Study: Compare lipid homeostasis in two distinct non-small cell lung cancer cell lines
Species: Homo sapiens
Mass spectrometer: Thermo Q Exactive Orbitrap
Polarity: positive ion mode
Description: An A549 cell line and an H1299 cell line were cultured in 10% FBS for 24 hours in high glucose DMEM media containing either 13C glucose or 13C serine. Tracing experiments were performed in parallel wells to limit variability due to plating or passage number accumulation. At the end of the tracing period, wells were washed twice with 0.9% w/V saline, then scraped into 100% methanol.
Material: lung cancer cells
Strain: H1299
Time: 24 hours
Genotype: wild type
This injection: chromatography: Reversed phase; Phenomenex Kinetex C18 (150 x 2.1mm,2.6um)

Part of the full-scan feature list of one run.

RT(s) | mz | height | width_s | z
850 | 876.6507 | 1.5e6 | 20 | -
850 | 532.4393 | 1.2e6 | 5 | 1
850 | 875.6479 | 8.5e5 | 21 | -
850 | 784.5817 | 8.4e5 | 10 | -
850 | 860.6136 | 6.6e5 | 4 | 1
851 | 848.6649 | 2.9e6 | 5 | -
851 | 515.4128 | 1.8e6 | 4 | 1
851 | 697.3654 | 1.1e6 | 5 | 1
851 | 880.6641 | 5.0e5 | 17 | -
851 | 661.6167 | 4.5e5 | 14 | -
851 | 855.6889 | 3.2e6 | 5 | 1
851 | 783.6567 | 9.5e5 | 8 | 1
851 | 782.6513 | 9.0e5 | 7 | -
851 | 740.6346 | 5.1e5 | 5 | -
851 | 761.7041 | 4.5e5 | 5 | 1
852 | 734.6155 | 2.1e6 | 4 | 1
852 | 777.6389 | 9.9e5 | 9 | -
852 | 743.6454 | 9.6e5 | 4 | 1
852 | 555.5344 | 8.1e5 | 5 | 1
852 | 751.6710 | 7.7e5 | 4 | 1
852 | 551.5507 | 7.6e5 | 5 | -
852 | 749.6647 | 6.8e5 | 3 | 1
852 | 755.6841 | 6.7e5 | 5 | 1
852 | 765.7179 | 5.1e5 | 3 | -
852 | 828.6380 | 5.6e5 | 6 | -
852 | 767.6391 | 5.6e5 | 6 | 1
852 | 881.6669 | 4.9e5 | 17 | -
852 | 739.5702 | 3.2e5 | 3 | -
853 | 1492.1319 | 1.6e6 | 4 | 1
853 | 807.5997 | 1.4e6 | 6 | -
853 | 826.6312 | 1.1e6 | 6 | -
853 | 809.6653 | 1.1e6 | 7 | -
853 | 808.6633 | 7.9e5 | 10 | -
853 | 537.5236 | 5.2e5 | 6 | -
853 | 759.6973 | 4.7e5 | 5 | -
853 | 1516.1252 | 3.2e5 | 2 | -
854 | 763.6270 | 2.4e6 | 6 | 1
854 | 819.7198 | 2.0e6 | 7 | -
854 | 821.7264 | 9.4e5 | 7 | -
854 | 1541.2029 | 3.7e5 | 5 | -
